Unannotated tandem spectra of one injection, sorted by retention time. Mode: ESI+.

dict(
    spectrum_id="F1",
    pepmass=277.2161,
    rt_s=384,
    mz=np.array([93.071, 95.050, 109.104, 119.089, 121.102, 126.127, 131.087, 133.105, 147.077, 147.119, 149.132, 149.172, 158.082, 177.167, 179.141, 189.161, 235.164, 277.214]),
    intensity=np.array([404, 339, 149, 277, 235, 146, 149, 163, 179, 195, 272, 160, 137, 174, 144, 144, 139, 999])
)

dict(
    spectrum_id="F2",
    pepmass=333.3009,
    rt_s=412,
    mz=np.array([85.102, 89.061, 90.065, 99.118, 100.120, 107.073, 111.118, 113.133, 114.138, 127.149, 128.155, 133.087, 134.089, 151.098, 152.100, 183.210, 184.213, 333.300]),
    intensity=np.array([279, 336, 13, 135, 13, 14, 11, 155, 26, 111, 11, 185, 19, 999, 78, 26, 11, 367])
)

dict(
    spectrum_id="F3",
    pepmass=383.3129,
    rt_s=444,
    mz=np.array([131.092, 147.118, 149.131, 163.123, 185.138, 247.198, 270.318, 271.233, 271.324, 289.292, 326.658, 329.103, 343.188, 363.244, 364.314, 367.234, 381.277, 383.313]),
    intensity=np.array([7, 7, 7, 9, 8, 7, 45, 8, 15, 7, 10, 9, 8, 9, 8, 9, 8, 999])
)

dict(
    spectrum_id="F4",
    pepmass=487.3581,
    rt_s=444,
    mz=np.array([80.055, 95.085, 133.092, 170.090, 172.100, 177.115, 199.130, 206.170, 210.120, 254.094, 255.106, 278.142, 353.206, 445.168, 471.334, 485.342, 485.837, 487.360]),
    intensity=np.array([21, 19, 35, 18, 19, 20, 21, 20, 43, 28, 23, 22, 21, 18, 20, 170, 20, 999])
)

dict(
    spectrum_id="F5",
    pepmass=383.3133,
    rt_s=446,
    mz=np.array([80.974, 97.068, 141.126, 143.007, 145.100, 268.297, 270.315, 271.313, 282.225, 326.314, 347.227, 360.711, 381.136, 381.283, 381.340, 381.372, 383.314]),
    intensity=np.array([5, 5, 5, 5, 5, 9, 48, 15, 6, 6, 6, 5, 5, 5, 6, 5, 999])
)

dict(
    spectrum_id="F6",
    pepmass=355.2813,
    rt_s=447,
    mz=np.array([89.046, 121.108, 125.100, 142.129, 149.085, 187.042, 201.028, 237.217, 282.289, 296.294, 314.309, 331.306, 334.724, 336.326, 338.345, 339.342, 353.268, 355.281]),
    intensity=np.array([30, 31, 31, 28, 31, 37, 35, 27, 30, 27, 32, 65, 33, 41, 114, 51, 208, 999])
)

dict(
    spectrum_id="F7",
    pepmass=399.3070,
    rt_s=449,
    mz=np.array([85.066, 131.089, 136.119, 154.086, 176.119, 204.183, 219.178, 254.103, 274.099, 344.174, 347.138, 349.134, 352.437, 363.324, 375.213, 382.404, 397.278, 399.306]),
    intensity=np.array([25, 25, 24, 22, 22, 22, 40, 23, 22, 24, 24, 23, 24, 22, 29, 30, 55, 999])
)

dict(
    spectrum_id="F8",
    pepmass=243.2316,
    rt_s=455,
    mz=np.array([89.061, 95.058, 95.090, 97.070, 97.105, 103.080, 117.090, 131.096, 135.105, 142.167, 151.112, 153.130, 161.108, 184.212, 186.107, 187.167, 191.129, 243.234]),
    intensity=np.array([184, 120, 151, 215, 194, 201, 136, 112, 201, 179, 134, 139, 217, 170, 191, 127, 131, 999])
)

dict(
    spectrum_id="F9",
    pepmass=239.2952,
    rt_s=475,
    mz=np.array([81.089, 83.106, 85.122, 95.108, 96.115, 97.125, 109.127, 110.131, 123.147, 125.164, 137.167, 139.182, 153.086, 165.206, 170.211, 199.124, 221.278, 239.297]),
    intensity=np.array([214, 402, 605, 999, 297, 484, 917, 225, 237, 406, 571, 214, 278, 282, 222, 274, 342, 349])
)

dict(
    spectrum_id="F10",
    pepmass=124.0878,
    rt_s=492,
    mz=np.array([107.047, 124.088]),
    intensity=np.array([26, 999])
)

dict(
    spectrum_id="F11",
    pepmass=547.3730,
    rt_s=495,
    mz=np.array([133.096, 175.136, 241.190, 276.150, 284.116, 291.128, 329.327, 353.263, 355.282, 356.279, 435.248, 436.253, 479.332, 518.332, 545.323, 545.362, 545.398, 547.370]),
    intensity=np.array([38, 35, 36, 38, 36, 41, 36, 57, 419, 200, 823, 250, 44, 36, 108, 113, 80, 999])
)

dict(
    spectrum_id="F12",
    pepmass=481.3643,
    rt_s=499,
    mz=np.array([85.104, 98.985, 125.000, 187.037, 283.168, 336.662, 345.222, 368.223, 369.240, 370.242, 371.247, 423.249, 441.326, 443.351, 465.379, 479.279, 479.353, 481.367]),
    intensity=np.array([78, 128, 89, 648, 68, 70, 82, 97, 999, 289, 80, 68, 82, 115, 184, 110, 437, 701])
)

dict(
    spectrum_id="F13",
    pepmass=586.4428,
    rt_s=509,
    mz=np.array([125.001, 133.085, 169.026, 177.113, 231.061, 275.091, 276.099, 399.308, 457.289, 458.296, 479.271, 487.366, 569.415, 570.420, 571.430, 584.378, 584.528, 584.876]),
    intensity=np.array([68, 78, 171, 112, 49, 476, 49, 87, 216, 89, 101, 59, 999, 389, 93, 56, 54, 54])
)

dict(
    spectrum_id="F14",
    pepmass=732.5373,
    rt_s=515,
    mz=np.array([124.999, 169.026, 257.079, 345.126, 429.306, 460.338, 485.296, 503.348, 545.401, 603.384, 607.352, 715.509, 716.513, 717.517, 729.439, 729.957, 730.521, 730.583]),
    intensity=np.array([168, 124, 160, 153, 102, 140, 112, 108, 239, 548, 101, 999, 552, 189, 107, 115, 133, 109])
)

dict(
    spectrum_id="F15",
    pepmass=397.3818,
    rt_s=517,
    mz=np.array([95.086, 136.977, 147.117, 151.139, 161.130, 163.148, 201.171, 203.182, 229.197, 231.048, 247.242, 254.115, 278.016, 281.181, 338.335, 378.350, 384.329, 397.382]),
    intensity=np.array([155, 161, 277, 171, 293, 240, 174, 200, 179, 155, 182, 155, 187, 169, 182, 158, 179, 999])
)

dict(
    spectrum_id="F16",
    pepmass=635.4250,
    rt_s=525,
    mz=np.array([243.122, 259.180, 301.137, 323.085, 324.087, 338.352, 382.301, 425.325, 443.332, 444.338, 445.344, 523.299, 524.299, 525.309, 632.483, 633.444, 633.486, 635.426]),
    intensity=np.array([49, 50, 59, 109, 45, 44, 44, 55, 633, 194, 58, 398, 148, 65, 48, 51, 92, 999])
)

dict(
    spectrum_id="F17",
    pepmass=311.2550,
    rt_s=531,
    mz=np.array([114.091, 165.171, 166.087, 169.073, 172.095, 175.147, 177.102, 199.124, 200.921, 244.154, 254.100, 255.173, 271.164, 272.154, 276.272, 293.174, 297.136, 311.255]),
    intensity=np.array([125, 132, 123, 116, 159, 114, 112, 109, 125, 152, 130, 146, 150, 164, 127, 112, 137, 999])
)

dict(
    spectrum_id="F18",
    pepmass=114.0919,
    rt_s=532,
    mz=np.array([113.104, 114.066, 114.092, 114.582]),
    intensity=np.array([66, 96, 999, 133])
)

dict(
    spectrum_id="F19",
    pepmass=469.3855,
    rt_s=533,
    mz=np.array([128.104, 133.084, 172.093, 183.217, 186.114, 190.103, 241.131, 245.233, 275.209, 336.655, 377.214, 411.378, 429.306, 464.279, 464.335, 466.370, 467.378, 469.387]),
    intensity=np.array([64, 59, 53, 56, 55, 55, 53, 62, 65, 70, 53, 70, 54, 59, 61, 70, 134, 999])
)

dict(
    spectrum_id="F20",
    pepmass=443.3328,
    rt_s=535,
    mz=np.array([133.102, 149.098, 167.003, 198.129, 207.174, 213.093, 217.081, 224.159, 245.233, 265.116, 352.681, 389.706, 390.205, 403.208, 419.241, 425.344, 441.301, 443.332]),
    intensity=np.array([45, 56, 56, 53, 51, 51, 45, 49, 45, 45, 50, 48, 90, 56, 47, 50, 136, 999])
)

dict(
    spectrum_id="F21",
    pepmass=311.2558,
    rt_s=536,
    mz=np.array([109.099, 139.072, 141.166, 171.105, 172.930, 173.100, 185.165, 209.115, 215.112, 228.150, 242.848, 243.213, 252.136, 278.205, 279.174, 280.165, 290.176, 311.256]),
    intensity=np.array([154, 122, 150, 138, 115, 150, 129, 143, 152, 143, 133, 117, 122, 138, 178, 124, 133, 999])
)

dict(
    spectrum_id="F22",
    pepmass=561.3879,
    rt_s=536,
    mz=np.array([83.063, 125.011, 322.286, 349.268, 352.720, 369.297, 370.305, 405.199, 426.325, 449.263, 450.267, 545.380, 551.373, 552.374, 558.431, 559.392, 559.421, 561.390]),
    intensity=np.array([98, 83, 88, 91, 88, 409, 143, 80, 85, 527, 190, 86, 118, 113, 111, 141, 100, 999])
)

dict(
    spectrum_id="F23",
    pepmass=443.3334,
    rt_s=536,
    mz=np.array([98.103, 124.089, 135.117, 139.151, 149.044, 189.166, 201.167, 249.171, 277.082, 352.678, 353.187, 359.175, 360.184, 429.087, 441.195, 441.298, 441.361, 443.334]),
    intensity=np.array([87, 94, 78, 86, 142, 124, 83, 85, 86, 108, 89, 79, 95, 95, 218, 415, 168, 999])
)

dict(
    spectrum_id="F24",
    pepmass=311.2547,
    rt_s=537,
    mz=np.array([109.099, 139.987, 143.119, 168.143, 185.897, 205.190, 209.956, 210.062, 229.112, 267.104, 274.879, 279.154, 281.177, 284.139, 288.104, 293.140, 309.167, 311.257]),
    intensity=np.array([89, 117, 92, 92, 167, 89, 90, 87, 85, 125, 110, 104, 87, 133, 90, 92, 96, 999])
)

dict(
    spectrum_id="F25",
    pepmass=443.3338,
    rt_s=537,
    mz=np.array([93.074, 109.099, 121.101, 127.165, 184.892, 185.131, 202.004, 253.223, 270.104, 315.124, 315.153, 324.990, 342.023, 362.203, 426.386, 430.106, 441.295, 443.335]),
    intensity=np.array([56, 78, 62, 52, 64, 60, 59, 55, 69, 52, 118, 77, 59, 55, 98, 68, 382, 999])
)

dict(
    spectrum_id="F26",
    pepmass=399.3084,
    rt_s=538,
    mz=np.array([95.089, 111.118, 112.079, 161.135, 176.156, 184.890, 247.048, 254.100, 314.792, 315.315, 324.048, 334.822, 368.844, 370.189, 375.182, 397.294, 397.381, 399.307]),
    intensity=np.array([40, 32, 31, 56, 33, 31, 27, 84, 31, 32, 29, 31, 29, 32, 34, 40, 103, 999])
)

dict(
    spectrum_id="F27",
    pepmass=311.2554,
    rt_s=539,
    mz=np.array([80.947, 99.114, 127.080, 133.102, 135.115, 159.114, 185.011, 187.170, 214.121, 227.059, 227.164, 244.123, 270.278, 279.184, 284.977, 288.985, 296.078, 311.255]),
    intensity=np.array([66, 63, 89, 89, 67, 65, 93, 80, 65, 85, 81, 94, 76, 77, 87, 96, 91, 999])
)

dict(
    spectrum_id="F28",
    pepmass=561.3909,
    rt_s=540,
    mz=np.array([95.091, 102.091, 116.081, 235.038, 236.040, 253.223, 254.100, 257.244, 283.181, 369.298, 370.298, 437.284, 449.263, 450.269, 451.269, 559.364, 559.403, 561.390]),
    intensity=np.array([101, 83, 90, 90, 155, 86, 91, 83, 88, 375, 196, 105, 795, 307, 84, 108, 109, 999])
)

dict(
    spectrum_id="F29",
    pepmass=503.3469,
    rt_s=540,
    mz=np.array([96.086, 184.892, 241.215, 311.258, 319.121, 391.221, 392.231, 395.236, 407.370, 443.342, 453.419, 456.422, 461.337, 479.366, 501.336, 501.381, 501.479, 503.346]),
    intensity=np.array([132, 85, 88, 226, 107, 442, 272, 88, 103, 135, 90, 90, 161, 93, 165, 136, 93, 999])
)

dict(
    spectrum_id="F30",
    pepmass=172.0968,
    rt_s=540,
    mz=np.array([87.045, 146.076, 155.122, 172.095]),
    intensity=np.array([987, 339, 375, 999])
)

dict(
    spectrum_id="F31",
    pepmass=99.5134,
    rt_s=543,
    mz=np.array([78.997]),
    intensity=np.array([999])
)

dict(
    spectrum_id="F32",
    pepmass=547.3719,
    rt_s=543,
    mz=np.array([110.105, 138.100, 151.097, 197.151, 254.140, 312.205, 323.158, 355.285, 356.300, 390.232, 409.134, 435.250, 436.248, 528.017, 528.474, 543.589, 545.404, 547.371]),
    intensity=np.array([117, 104, 120, 100, 118, 103, 101, 190, 110, 98, 115, 580, 232, 98, 137, 100, 416, 999])
)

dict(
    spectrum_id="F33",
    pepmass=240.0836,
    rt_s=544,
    mz=np.array([87.045, 125.100, 143.114, 158.086, 167.052, 172.099, 173.099, 184.206, 186.222, 187.124, 197.123, 200.121, 210.088, 221.219, 223.071, 223.104, 240.085]),
    intensity=np.array([158, 164, 135, 390, 117, 999, 152, 149, 123, 114, 179, 179, 135, 155, 146, 146, 847])
)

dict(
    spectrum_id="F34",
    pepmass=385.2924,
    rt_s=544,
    mz=np.array([140.115, 158.085, 165.087, 175.131, 191.176, 215.141, 234.095, 273.112, 296.232, 302.821, 312.146, 317.143, 323.022, 345.218, 350.227, 383.282, 383.312, 385.292]),
    intensity=np.array([56, 55, 60, 59, 59, 62, 60, 58, 71, 60, 76, 58, 82, 61, 70, 99, 140, 999])
)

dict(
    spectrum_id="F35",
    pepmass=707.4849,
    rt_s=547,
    mz=np.array([257.081, 281.247, 348.269, 367.116, 441.308, 453.356, 455.347, 515.393, 516.386, 603.356, 663.462, 691.588, 704.512, 704.549, 705.539, 705.805, 705.839, 707.483]),
    intensity=np.array([87, 81, 99, 91, 92, 82, 88, 336, 117, 84, 95, 102, 81, 170, 233, 119, 98, 999])
)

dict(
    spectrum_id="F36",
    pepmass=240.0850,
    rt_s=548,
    mz=np.array([85.103, 87.048, 125.096, 139.990, 152.120, 158.086, 172.097, 173.100, 180.056, 182.116, 184.212, 194.092, 196.108, 201.084, 222.152, 223.134, 240.083]),
    intensity=np.array([263, 326, 280, 167, 284, 222, 999, 268, 176, 142, 259, 167, 213, 234, 163, 201, 711])
)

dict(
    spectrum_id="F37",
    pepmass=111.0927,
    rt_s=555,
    mz=np.array([97.014, 100.013, 111.092]),
    intensity=np.array([238, 196, 999])
)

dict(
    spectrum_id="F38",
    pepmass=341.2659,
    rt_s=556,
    mz=np.array([83.085, 142.169, 157.099, 198.866, 247.176, 259.135, 270.281, 298.301, 300.170, 301.140, 301.214, 302.136, 324.227, 325.202, 339.195, 339.275, 339.347, 341.267]),
    intensity=np.array([98, 103, 93, 95, 83, 80, 73, 85, 73, 90, 85, 78, 86, 83, 98, 90, 90, 999])
)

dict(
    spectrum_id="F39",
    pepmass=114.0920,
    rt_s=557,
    mz=np.array([113.072, 113.113, 114.068, 114.092, 114.134]),
    intensity=np.array([84, 108, 122, 999, 95])
)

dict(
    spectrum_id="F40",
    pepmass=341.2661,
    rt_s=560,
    mz=np.array([123.118, 126.103, 171.160, 183.112, 206.896, 263.267, 273.145, 283.144, 284.162, 299.151, 301.137, 322.322, 325.209, 336.852, 339.099, 339.297, 339.348, 341.265]),
    intensity=np.array([91, 63, 51, 54, 97, 50, 50, 54, 48, 81, 53, 71, 55, 54, 48, 59, 61, 999])
)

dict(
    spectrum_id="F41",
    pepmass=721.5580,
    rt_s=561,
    mz=np.array([97.104, 133.086, 137.137, 177.115, 281.257, 283.262, 284.266, 293.191, 411.147, 415.338, 469.357, 532.390, 652.060, 710.443, 718.503, 719.542, 720.035, 721.557]),
    intensity=np.array([31, 45, 32, 35, 55, 404, 127, 30, 36, 30, 34, 44, 35, 32, 30, 131, 31, 999])
)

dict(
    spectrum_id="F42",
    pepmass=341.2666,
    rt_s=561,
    mz=np.array([87.045, 101.073, 111.064, 172.097, 188.080, 193.074, 198.084, 213.194, 215.048, 228.102, 251.171, 252.064, 269.161, 282.135, 301.218, 325.205, 339.285, 341.267]),
    intensity=np.array([70, 69, 55, 55, 55, 44, 47, 50, 52, 43, 58, 47, 50, 52, 66, 51, 57, 999])
)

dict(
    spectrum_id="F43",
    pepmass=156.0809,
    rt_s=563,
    mz=np.array([97.063, 156.082]),
    intensity=np.array([126, 999])
)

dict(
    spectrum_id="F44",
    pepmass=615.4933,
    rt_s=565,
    mz=np.array([89.061, 133.086, 206.148, 253.138, 267.230, 281.246, 297.203, 309.281, 355.295, 391.224, 399.308, 400.311, 482.266, 503.338, 612.524, 613.384, 613.495, 615.490]),
    intensity=np.array([124, 142, 116, 116, 152, 172, 133, 172, 116, 261, 114, 142, 123, 126, 135, 275, 138, 999])
)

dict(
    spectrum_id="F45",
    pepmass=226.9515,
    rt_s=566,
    mz=np.array([90.979, 92.984, 106.064, 143.958, 145.959, 149.098, 158.962, 161.116, 167.116, 184.992, 185.074, 186.114, 186.985, 203.014, 213.165]),
    intensity=np.array([999, 234, 172, 168, 176, 132, 604, 216, 172, 121, 216, 165, 234, 190, 223])
)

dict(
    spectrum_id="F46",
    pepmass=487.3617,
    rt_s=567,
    mz=np.array([109.097, 149.066, 172.095, 173.082, 217.078, 227.206, 231.121, 254.100, 267.039, 298.168, 304.074, 311.258, 316.134, 377.214, 387.222, 439.962, 485.347, 487.361]),
    intensity=np.array([79, 89, 153, 100, 80, 77, 96, 299, 80, 90, 77, 77, 111, 99, 86, 87, 107, 999])
)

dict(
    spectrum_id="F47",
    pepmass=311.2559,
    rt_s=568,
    mz=np.array([111.096, 158.966, 167.085, 186.100, 198.101, 213.113, 225.089, 241.107, 242.848, 250.108, 254.104, 254.135, 268.301, 272.118, 293.212, 295.131, 309.230, 311.254]),
    intensity=np.array([138, 100, 136, 100, 90, 96, 72, 80, 82, 80, 122, 96, 112, 120, 108, 74, 76, 999])
)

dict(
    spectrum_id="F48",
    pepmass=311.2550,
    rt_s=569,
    mz=np.array([80.947, 93.070, 106.953, 109.100, 137.077, 160.088, 175.953, 187.110, 239.111, 251.064, 254.099, 257.191, 268.265, 281.171, 295.193, 309.139, 309.176, 311.256]),
    intensity=np.array([98, 86, 140, 92, 88, 138, 98, 94, 96, 108, 126, 104, 108, 122, 94, 92, 106, 999])
)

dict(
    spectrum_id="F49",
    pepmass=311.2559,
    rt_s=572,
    mz=np.array([128.071, 128.963, 143.117, 168.110, 170.126, 173.098, 175.044, 184.895, 211.165, 214.156, 224.156, 226.948, 228.118, 256.107, 270.029, 278.703, 290.112, 311.255]),
    intensity=np.array([105, 128, 125, 141, 103, 103, 191, 130, 141, 103, 120, 130, 113, 100, 113, 110, 128, 999])
)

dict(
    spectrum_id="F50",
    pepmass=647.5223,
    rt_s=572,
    mz=np.array([87.047, 164.920, 195.916, 213.191, 232.905, 255.230, 273.201, 309.271, 324.335, 371.771, 388.291, 437.260, 632.077, 644.537, 644.962, 645.432, 645.505, 647.523]),
    intensity=np.array([73, 169, 81, 95, 86, 279, 77, 79, 70, 92, 70, 95, 70, 116, 73, 94, 87, 999])
)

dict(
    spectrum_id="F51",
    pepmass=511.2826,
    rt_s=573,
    mz=np.array([111.119, 133.088, 142.939, 167.047, 167.075, 197.223, 265.145, 268.126, 352.179, 377.237, 397.280, 469.348, 492.858, 500.336, 508.382, 509.297, 509.413, 511.279]),
    intensity=np.array([92, 85, 999, 76, 78, 85, 88, 78, 80, 80, 117, 96, 84, 94, 104, 79, 180, 107])
)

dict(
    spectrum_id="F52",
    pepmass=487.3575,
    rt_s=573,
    mz=np.array([80.951, 87.052, 172.097, 174.096, 186.109, 204.140, 217.084, 226.954, 254.100, 255.100, 257.110, 266.152, 370.342, 419.265, 484.455, 485.347, 485.418, 487.361]),
    intensity=np.array([72, 91, 58, 65, 55, 82, 72, 55, 257, 115, 64, 96, 55, 59, 59, 79, 67, 999])
)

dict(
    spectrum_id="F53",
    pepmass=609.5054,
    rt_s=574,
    mz=np.array([164.922, 170.201, 186.119, 200.895, 281.271, 305.254, 352.213, 400.232, 443.287, 556.364, 605.893, 606.442, 606.514, 606.898, 607.419, 607.492, 607.930, 609.505]),
    intensity=np.array([114, 59, 67, 86, 62, 56, 67, 59, 59, 65, 58, 62, 154, 75, 63, 208, 99, 999])
)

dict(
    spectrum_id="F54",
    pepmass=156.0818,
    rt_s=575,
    mz=np.array([101.115, 112.960, 137.070, 141.053, 156.080]),
    intensity=np.array([22, 71, 89, 137, 999])
)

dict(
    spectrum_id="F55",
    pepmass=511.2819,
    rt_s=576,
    mz=np.array([98.988, 134.093, 142.939, 143.943, 144.942, 178.135, 198.113, 208.102, 254.102, 255.097, 265.265, 267.151, 269.099, 383.262, 495.385, 508.447, 509.412, 511.288]),
    intensity=np.array([78, 77, 999, 87, 70, 76, 65, 87, 65, 70, 76, 95, 69, 78, 100, 72, 99, 269])
)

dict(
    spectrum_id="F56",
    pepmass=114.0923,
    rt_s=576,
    mz=np.array([113.074, 113.106, 114.092]),
    intensity=np.array([93, 122, 999])
)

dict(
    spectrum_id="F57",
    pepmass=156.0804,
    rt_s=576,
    mz=np.array([98.078, 113.104, 121.055, 127.076, 156.080]),
    intensity=np.array([73, 87, 46, 83, 999])
)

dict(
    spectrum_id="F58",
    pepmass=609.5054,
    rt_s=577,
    mz=np.array([83.084, 164.920, 165.102, 181.194, 183.212, 236.248, 278.998, 473.331, 476.303, 539.435, 573.907, 587.325, 599.451, 606.887, 606.946, 607.487, 607.956, 609.505]),
    intensity=np.array([30, 58, 32, 32, 31, 39, 41, 34, 33, 31, 37, 42, 43, 31, 35, 91, 31, 999])
)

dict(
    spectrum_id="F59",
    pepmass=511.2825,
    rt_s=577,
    mz=np.array([142.938, 144.936, 186.113, 233.117, 282.139, 282.272, 307.178, 343.905, 397.274, 441.201, 469.378, 493.374, 495.399, 508.340, 508.368, 509.332, 509.417, 511.284]),
    intensity=np.array([999, 151, 109, 119, 92, 95, 100, 88, 95, 106, 208, 97, 92, 117, 121, 88, 153, 141])
)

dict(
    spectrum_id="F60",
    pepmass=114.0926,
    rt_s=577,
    mz=np.array([113.108, 114.070, 114.092, 114.112]),
    intensity=np.array([133, 138, 999, 117])
)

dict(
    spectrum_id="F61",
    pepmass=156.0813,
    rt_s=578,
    mz=np.array([97.076, 128.091, 128.152, 156.081]),
    intensity=np.array([124, 101, 28, 999])
)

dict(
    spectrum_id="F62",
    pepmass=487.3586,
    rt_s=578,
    mz=np.array([162.999, 172.098, 189.054, 194.080, 206.893, 217.078, 226.949, 228.207, 254.102, 266.159, 317.136, 352.183, 363.294, 417.277, 445.360, 485.346, 485.383, 487.360]),
    intensity=np.array([65, 125, 81, 67, 63, 73, 115, 73, 401, 80, 67, 79, 68, 72, 94, 159, 116, 999])
)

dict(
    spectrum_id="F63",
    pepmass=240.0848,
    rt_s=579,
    mz=np.array([86.059, 87.045, 97.072, 158.076, 172.096, 172.124, 173.090, 180.085, 180.131, 182.068, 198.082, 210.129, 213.107, 222.187, 223.092, 223.125, 240.084]),
    intensity=np.array([178, 189, 166, 166, 962, 59, 181, 244, 229, 185, 133, 163, 174, 85, 152, 78, 999])
)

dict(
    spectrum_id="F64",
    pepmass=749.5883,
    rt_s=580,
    mz=np.array([117.093, 269.249, 283.265, 283.935, 307.261, 309.278, 356.292, 441.320, 444.347, 511.371, 745.553, 746.463, 746.579, 746.636, 747.477, 747.564, 747.638, 749.588]),
    intensity=np.array([45, 59, 98, 52, 34, 188, 32, 56, 33, 37, 36, 65, 52, 81, 80, 66, 44, 999])
)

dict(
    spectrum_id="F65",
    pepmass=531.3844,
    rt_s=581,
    mz=np.array([141.164, 158.963, 216.926, 217.196, 275.028, 276.143, 284.156, 284.959, 325.216, 329.251, 331.198, 341.265, 342.277, 367.406, 486.374, 528.269, 529.875, 531.387]),
    intensity=np.array([70, 59, 57, 60, 64, 68, 77, 62, 60, 73, 83, 57, 65, 59, 71, 64, 84, 999])
)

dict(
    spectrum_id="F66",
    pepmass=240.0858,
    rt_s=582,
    mz=np.array([87.043, 142.162, 158.084, 162.928, 172.095, 172.823, 180.064, 183.078, 195.135, 199.155, 201.129, 223.155, 240.082]),
    intensity=np.array([450, 217, 825, 142, 999, 47, 122, 170, 205, 300, 194, 190, 608])
)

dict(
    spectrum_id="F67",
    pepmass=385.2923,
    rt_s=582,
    mz=np.array([109.070, 124.088, 158.971, 170.036, 177.139, 186.108, 199.023, 257.184, 263.171, 267.172, 285.152, 315.188, 345.218, 347.228, 379.326, 383.272, 383.310, 385.291]),
    intensity=np.array([46, 45, 46, 55, 48, 46, 48, 60, 46, 58, 46, 51, 60, 58, 50, 76, 114, 999])
)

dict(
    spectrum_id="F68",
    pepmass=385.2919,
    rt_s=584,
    mz=np.array([90.978, 97.072, 102.067, 156.119, 188.110, 216.092, 234.095, 254.097, 303.073, 315.128, 317.231, 325.216, 326.041, 339.349, 345.278, 357.369, 383.276, 385.290]),
    intensity=np.array([68, 64, 53, 48, 67, 48, 62, 49, 59, 56, 62, 76, 69, 52, 53, 50, 62, 999])
)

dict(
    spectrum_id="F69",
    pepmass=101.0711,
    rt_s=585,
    mz=np.array([100.088, 101.072, 101.108]),
    intensity=np.array([206, 999, 197])
)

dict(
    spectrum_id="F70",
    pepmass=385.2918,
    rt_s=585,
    mz=np.array([80.949, 109.099, 139.093, 172.098, 179.078, 189.073, 214.252, 225.116, 304.973, 310.091, 317.178, 328.148, 338.357, 383.164, 383.231, 383.265, 383.309, 385.292]),
    intensity=np.array([95, 81, 100, 87, 100, 76, 82, 103, 98, 101, 95, 103, 115, 106, 110, 134, 254, 999])
)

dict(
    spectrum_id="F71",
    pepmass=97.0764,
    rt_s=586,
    mz=np.array([97.078]),
    intensity=np.array([999])
)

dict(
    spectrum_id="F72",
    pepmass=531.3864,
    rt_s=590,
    mz=np.array([84.055, 101.069, 107.969, 121.103, 184.891, 211.118, 216.926, 231.067, 254.099, 268.115, 354.141, 387.203, 487.370, 497.321, 522.339, 529.331, 529.466, 531.384]),
    intensity=np.array([105, 102, 94, 98, 94, 113, 92, 124, 116, 107, 89, 90, 102, 100, 116, 98, 98, 999])
)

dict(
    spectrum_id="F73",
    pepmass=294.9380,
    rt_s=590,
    mz=np.array([90.979, 155.109, 158.962, 161.015, 208.173, 214.098, 226.107, 226.952, 229.076, 236.116, 236.997, 240.083, 250.154, 253.109, 254.093, 266.146, 277.119, 293.174]),
    intensity=np.array([261, 261, 373, 274, 201, 313, 274, 999, 189, 206, 214, 159, 180, 193, 180, 197, 236, 261])
)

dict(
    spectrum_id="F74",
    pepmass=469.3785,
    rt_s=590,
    mz=np.array([140.027, 254.095, 265.119, 268.112, 269.135, 276.037, 283.178, 287.173, 349.201, 356.993, 407.351, 425.213, 430.324, 467.299, 467.369, 467.404, 467.521, 469.372]),
    intensity=np.array([210, 195, 166, 198, 166, 160, 157, 254, 163, 242, 176, 163, 154, 163, 236, 443, 185, 999])
)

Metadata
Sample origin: Homo sapiens
Acquired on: maXis
Preparation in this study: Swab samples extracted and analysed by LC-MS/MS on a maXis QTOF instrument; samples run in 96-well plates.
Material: skin of right hand
Dataset: Amazon skin and environmental samples
Repository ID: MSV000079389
